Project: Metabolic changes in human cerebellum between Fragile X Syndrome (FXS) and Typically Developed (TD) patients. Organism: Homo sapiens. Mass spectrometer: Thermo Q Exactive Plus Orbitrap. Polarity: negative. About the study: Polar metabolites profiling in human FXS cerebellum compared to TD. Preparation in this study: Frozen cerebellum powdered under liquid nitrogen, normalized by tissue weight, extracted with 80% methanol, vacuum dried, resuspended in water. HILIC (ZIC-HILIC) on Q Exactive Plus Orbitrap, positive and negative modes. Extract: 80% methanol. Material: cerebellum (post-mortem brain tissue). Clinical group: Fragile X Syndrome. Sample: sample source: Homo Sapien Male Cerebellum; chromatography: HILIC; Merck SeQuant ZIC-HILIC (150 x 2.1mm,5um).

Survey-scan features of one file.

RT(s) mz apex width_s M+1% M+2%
281 197.154 1.7e4 7 - -
281 223.073 1.7e4 4 - -
281 107.037 1.7e4 6 - -
281 267.100 1.7e4 4 - -
281 226.073 1.7e4 4 - -
281 232.084 1.7e4 6 - -
282 150.066 9.7e4 16 - -
282 169.086 2.9e4 42 - -
282 133.065 2.3e4 20 - -
282 136.996 2.2e4 15 - -
282 124.000 2.2e4 15 - -
282 162.078 2.0e4 6 - -
283 136.891 1.5e5 16 - -
283 130.050 8.0e4 18 - -
283 135.066 2.2e4 7 - -
283 214.898 2.2e4 44 - -
283 93.016 2.0e4 31 - -
283 244.874 1.6e4 20 - -
284 327.024 1.6e4 13 - -
285 90.932 1.4e5 15 - -
285 138.019 2.0e4 15 - -
285 220.887 1.8e4 13 - -
285 96.976 1.7e4 15 - -
286 181.050 1.5e5 13 10 -
286 168.102 2.8e4 38 - -
286 162.959 2.0e4 6 - -
286 201.113 1.8e4 18 - -
286 216.013 1.7e4 9 - -
286 101.034 1.7e4 22 - -
288 199.097 2.5e4 45 - -
288 147.044 2.3e4 10 - -
288 166.017 2.3e4 12 - -
288 110.975 2.2e4 32 - -
288 569.255 1.9e4 13 41 -
288 112.022 1.8e4 12 - -
288 164.954 1.7e4 15 - -
288 555.239 1.6e4 13 - -
288 342.988 4.2e4 13 12 -
289 190.072 4.1e4 22 - -
289 265.044 3.1e4 13 - -
289 279.039 2.4e4 13 - -
289 113.023 2.3e4 38 - -
289 238.002 2.3e4 12 - -
289 144.915 1.9e4 6 - -
289 99.044 1.8e4 19 - -
289 378.061 1.8e4 13 - -
289 99.007 1.7e4 13 - -
289 186.114 1.6e4 6 - -
290 281.992 1.8e4 13 - -
291 91.029 1.5e5 34 - -
291 150.066 1.1e5 9 - -
291 81.044 8.2e4 9 - -
291 138.066 7.9e4 7 - -
291 110.035 6.7e4 22 - -
291 125.034 5.8e4 7 - -
291 152.046 3.5e4 7 - -
291 150.030 3.2e4 6 - -
291 255.228 3.1e4 6 - -
291 119.024 2.9e4 13 - -
291 94.029 2.7e4 48 - -
291 96.055 2.6e4 29 - -
291 115.050 2.6e4 20 - -
291 113.034 2.5e4 23 - -
291 139.050 2.4e4 20 - -
291 100.932 2.3e4 9 - -
291 127.050 2.3e4 34 - -
291 146.060 2.0e4 12 - -
292 75.007 1.4e5 48 - -
292 82.028 1.3e5 7 - -
292 131.035 8.6e4 10 - -
292 111.055 6.5e4 7 - -
292 178.017 5.8e4 10 - -
292 108.038 2.4e4 10 - -
292 122.024 2.4e4 15 - -
292 141.055 2.2e4 15 - -
292 172.105 1.8e4 10 - -
292 144.066 1.6e4 9 - -
294 97.028 3.0e4 13 - -
294 182.854 2.3e4 7 - -
295 156.066 2.6e4 19 - -
295 245.078 2.4e4 12 - -
295 111.044 2.0e4 16 - -
297 174.905 2.2e4 9 - -
297 133.065 2.0e4 12 - -
298 172.141 2.5e4 23 - -
298 197.154 1.8e4 13 - -
298 183.102 1.7e4 22 - -
298 136.918 1.7e4 18 - -
298 189.131 1.6e4 9 - -
300 200.894 1.7e4 6 - -
301 106.917 1.7e4 6 - -
302 213.149 2.6e4 39 - -
302 272.820 1.8e4 22 - -
302 146.060 1.6e4 10 - -
304 197.005 6.3e4 17 - -
304 208.951 3.4e4 13 - -
304 97.028 3.3e4 7 - -
304 96.976 2.2e4 10 - -
304 352.989 1.6e4 10 - -
305 134.022 1.6e5 15 - -
305 90.932 1.6e5 22 - -
305 122.035 1.4e5 9 - -
305 118.040 1.4e5 9 - -
305 105.045 1.3e5 10 - -
305 133.051 1.2e5 9 - -
305 175.062 1.1e5 10 - -
305 124.050 9.8e4 9 - -
305 147.066 9.5e4 6 - -
305 177.077 8.3e4 9 - -
305 187.062 6.5e4 9 - -
305 146.071 6.5e4 9 - -
305 160.051 6.0e4 7 - -
305 346.119 5.9e4 13 - -
305 201.077 5.0e4 7 - -
305 116.024 4.8e4 9 - -
305 213.089 4.7e4 9 - -
305 315.034 4.5e4 10 16 -
305 133.040 4.5e4 4 - -
305 208.961 4.1e4 16 - -
305 183.067 4.1e4 9 - -
305 165.077 3.8e4 10 - -
305 108.055 3.8e4 7 - -
305 136.027 3.6e4 13 - -
305 203.093 3.6e4 7 - -
305 140.046 3.2e4 6 - -
305 174.066 3.2e4 7 - -
305 119.024 3.2e4 9 - -
305 212.979 3.2e4 16 - -
305 150.030 3.1e4 9 - -
305 142.040 2.9e4 7 - -
305 232.962 2.8e4 10 - -
305 156.056 2.8e4 7 - -
305 151.050 2.6e4 15 - -
305 331.008 2.4e4 8 - -
305 150.001 2.3e4 22 - -
305 296.931 2.2e4 15 - -
305 162.030 2.1e4 6 - -
305 164.954 1.9e4 25 - -
305 255.100 1.9e4 15 - -
305 74.989 1.7e4 7 - -
305 366.972 1.7e4 12 - -
305 224.094 1.7e4 7 - -
305 269.116 1.6e4 3 - -
306 225.089 5.3e4 4 - -
306 228.089 3.3e4 6 - -
306 243.100 2.4e4 8 - -
306 239.105 2.1e4 5 - -
306 252.100 1.6e4 10 - -
307 134.035 1.6e5 9 - -
307 130.040 1.5e5 9 - -
307 90.008 1.5e5 113 - -
307 136.050 1.4e5 9 - -
307 150.066 1.4e5 7 - -
307 163.062 1.4e5 10 - -
307 186.078 1.2e5 9 - -
307 121.051 1.2e5 9 - -
307 159.067 1.2e5 9 - -
307 293.052 1.2e5 10 11 -
307 189.077 9.2e4 10 - -
307 162.066 9.0e4 10 - -
307 107.024 8.4e4 9 - -
307 198.078 8.1e4 7 - -
307 138.066 7.8e4 7 - -
307 173.082 7.0e4 10 - -
307 172.062 7.0e4 9 - -
307 274.949 6.9e4 13 13 -
307 149.046 6.8e4 9 - -
307 110.035 6.5e4 9 - -
307 108.019 6.0e4 10 - -
307 144.056 5.6e4 10 - -
307 93.008 5.5e4 7 - -
307 173.046 5.5e4 7 - -
307 184.062 5.4e4 9 - -
307 146.035 5.1e4 7 - -
307 190.073 5.0e4 9 - -
307 216.089 4.8e4 9 - -
307 202.073 4.6e4 9 - -
307 161.082 4.6e4 6 - -
307 134.071 4.6e4 7 - -
307 212.094 4.3e4 7 - -
307 123.019 4.3e4 9 - -
307 200.093 4.2e4 9 - -
307 160.061 4.1e4 16 - -
307 210.078 4.0e4 7 - -
307 196.062 3.8e4 9 - -
307 191.093 3.8e4 6 - -
307 152.045 3.7e4 12 - -
307 235.956 3.6e4 10 - -
307 166.061 3.2e4 36 - -
307 324.075 3.2e4 16 10 -
307 119.060 3.0e4 7 - -
307 204.088 2.9e4 10 - -
307 241.084 2.6e4 6 - -
307 209.959 2.6e4 7 - -
307 290.923 2.3e4 12 - -
307 127.050 2.2e4 6 - -
307 158.071 2.2e4 9 - -
307 242.104 2.0e4 9 - -
307 198.026 2.0e4 7 - -
307 178.061 2.0e4 16 - -
307 226.109 1.9e4 10 - -
307 337.016 1.7e4 12 - -
308 172.986 6.9e4 13 - -
308 219.991 3.4e4 15 - -
308 91.930 3.4e4 36 - -
308 72.008 3.3e4 35 - -
308 219.001 2.9e4 10 - -
308 164.082 2.7e4 9 - -
308 309.026 2.3e4 10 - -
308 139.050 2.2e4 15 - -
308 82.960 2.2e4 42 - -
308 230.104 1.9e4 7 - -
308 326.990 1.8e4 10 - -
308 226.073 1.8e4 6 - -
308 127.039 1.8e4 10 - -
308 241.991 1.8e4 10 - -
308 270.952 1.6e4 9 - -
310 201.906 9.4e4 73 - -
310 256.846 4.3e4 18 - -
310 232.084 1.9e4 10 - -
310 223.073 1.8e4 9 - -
311 236.998 2.3e4 4 - -
313 134.896 1.8e4 13 - -
313 156.066 1.7e4 7 - -
314 120.065 1.2e5 69 - -
314 91.027 7.9e4 13 - -
314 111.044 2.8e4 22 - -
314 141.055 2.0e4 7 - -
314 144.915 1.8e4 12 - -
314 74.989 1.7e4 6 - -
316 132.899 3.8e4 34 - -
316 100.932 2.9e4 7 - -
316 269.024 2.7e4 41 - -
316 146.060 2.0e4 22 - -
316 152.071 1.9e4 22 - -
316 243.100 1.7e4 4 - -
317 204.017 2.3e4 7 - -
317 146.045 2.3e4 15 - -
317 100.003 2.2e4 10 - -
317 183.102 2.0e4 25 - -
317 122.032 1.9e4 16 - -
317 604.035 1.7e4 6 - -
317 610.792 1.6e4 3 - -
318 248.007 3.0e4 11 - -
318 207.138 2.5e4 15 - -
318 230.012 2.3e4 6 - -
318 99.044 1.9e4 15 - -
318 226.844 1.7e4 4 - -
318 127.050 1.7e4 7 - -
320 100.984 1.5e5 319 - -
320 131.035 7.2e4 10 - -
320 155.070 3.0e4 42 - -
320 196.903 2.9e4 25 - -
320 116.071 2.8e4 41 - -
320 215.064 2.0e4 13 - -
320 124.000 1.9e4 23 - -
320 129.018 1.9e4 19 - -
320 166.956 1.8e4 18 - -
320 255.247 1.7e4 7 - -
320 116.933 1.6e4 9 - -
320 191.107 1.6e4 13 - -
321 115.919 6.8e4 61 - -
321 410.162 2.5e4 230 - -
321 305.972 1.9e4 136 - -
323 162.939 2.0e4 12 - -
323 179.906 1.8e4 13 - -
324 131.035 1.5e5 7 - -
324 150.066 1.1e5 13 - -
324 244.897 6.7e4 7 - -
324 213.089 6.6e4 6 - -
324 245.895 6.4e4 7 - -
324 202.073 5.5e4 6 - -
324 144.056 5.2e4 13 - -
324 216.089 5.1e4 6 - -
324 225.089 4.9e4 4 - -
324 116.024 4.9e4 6 - -
324 184.062 4.0e4 7 - -
324 183.067 3.9e4 7 - -
324 93.008 3.6e4 13 - -
324 190.073 3.6e4 9 - -
324 228.089 3.5e4 4 - -
324 203.093 3.3e4 7 - -
324 123.019 3.2e4 13 - -
324 200.093 3.2e4 13 - -
324 159.918 3.1e4 12 - -
324 166.061 2.9e4 15 - -
324 119.060 2.7e4 7 - -
324 229.084 2.7e4 3 - -
324 119.024 2.6e4 6 - -
324 239.105 2.6e4 8 - -
324 135.055 2.6e4 9 - -
324 174.066 2.4e4 7 - -
324 226.073 2.2e4 4 - -
324 230.104 2.2e4 10 - -
324 152.071 2.2e4 6 - -
324 255.100 2.1e4 10 - -
324 224.093 2.0e4 10 - -
324 201.113 1.9e4 23 - -
324 198.904 1.9e4 7 - -
324 174.905 1.9e4 9 - -
324 107.037 1.8e4 6 - -
324 223.073 1.7e4 7 - -
324 226.083 1.7e4 12 - -
324 135.066 1.7e4 10 - -
324 209.949 1.7e4 6 - -
324 227.104 1.6e4 6 - -
325 243.899 1.5e5 8 - -
326 162.913 5.9e4 20 - -
326 273.076 3.1e4 13 - -
326 116.922 2.6e4 9 - -
326 183.138 2.4e4 19 - -
327 217.854 2.0e4 32 - -
327 199.061 1.9e4 6 - -
327 251.032 1.7e4 20 - -
329 82.953 2.1e4 18 - -
329 194.876 2.0e4 32 - -
329 115.050 2.0e4 18 - -
330 90.922 1.4e5 72 - -
330 169.086 3.5e4 19 - -
330 199.097 2.8e4 26 - -
330 127.050 2.1e4 10 - -
330 129.018 2.0e4 9 - -
330 101.034 1.8e4 10 - -
330 122.032 1.8e4 10 - -
330 213.143 1.7e4 7 - -
332 131.034 5.3e4 6 - -
332 184.097 2.2e4 10 - -
333 217.083 1.5e5 13 - -
333 127.039 1.9e4 10 - -
333 188.939 1.6e4 10 - -
333 220.887 1.6e4 10 - -
333 174.905 1.6e4 7 - -
335 129.037 1.1e5 6 - -
335 116.932 2.8e4 7 - -
336 129.055 1.2e5 91 - -
336 137.891 2.7e4 85 - -
336 207.138 1.9e4 12 - -
336 225.966 2.7e4 13 - -
338 91.029 1.4e5 6 - -
338 213.012 5.5e4 13 - -
338 146.071 5.0e4 7 - -
338 228.089 3.4e4 6 - -
338 237.091 2.8e4 32 - -
338 317.008 2.6e4 12 - -
338 230.104 2.2e4 7 - -
338 116.034 2.2e4 18 - -
338 243.100 2.2e4 4 - -
338 99.044 2.1e4 20 - -
338 139.050 2.0e4 12 - -
338 119.034 1.9e4 16 - -
338 241.084 1.9e4 4 - -
338 232.084 1.6e4 6 - -
338 239.105 2.4e4 6 - -
339 148.051 1.5e5 7 - -
339 171.067 1.3e5 9 - -
339 136.051 1.3e5 9 - -
339 131.035 1.3e5 6 - -
339 157.051 1.1e5 7 - -
339 122.035 9.4e4 9 - -
339 175.062 8.7e4 9 - -
339 133.051 8.1e4 6 - -
339 118.040 7.9e4 6 - -
339 147.067 7.6e4 9 - -
339 150.016 6.9e4 12 - -
339 124.050 6.7e4 9 - -
339 198.078 5.9e4 7 - -
339 144.056 5.3e4 6 - -
339 172.062 5.3e4 6 - -
339 173.046 4.5e4 9 - -
339 210.078 3.9e4 6 - -
339 184.062 3.9e4 7 - -
339 146.035 3.4e4 6 - -
339 213.089 3.2e4 6 - -
339 164.082 3.1e4 9 - -
339 160.051 3.0e4 6 - -
339 116.932 3.0e4 38 - -
339 289.056 2.9e4 13 - -
339 116.024 2.7e4 6 - -
339 135.055 2.7e4 7 - -
339 183.067 2.4e4 7 - -
339 96.055 2.3e4 7 - -
339 267.953 2.3e4 10 - -
339 226.073 2.0e4 4 - -
339 133.040 1.9e4 6 - -
340 148.043 1.4e5 6 - -
340 123.019 3.5e4 7 - -
340 165.990 2.2e4 9 - -
340 136.918 2.2e4 16 - -
340 85.998 1.9e4 13 - -
340 229.959 1.8e4 10 - -
340 122.032 1.8e4 6 - -
340 74.992 1.7e4 9 - -
340 339.123 1.6e4 12 - -
340 227.129 1.6e4 4 - -
340 229.964 1.6e4 7 - -
342 99.924 9.3e4 105 - -
342 228.960 5.7e4 9 - -
342 116.923 3.5e4 4 - -
342 227.092 1.7e4 4 - -
342 186.114 1.7e4 16 - -
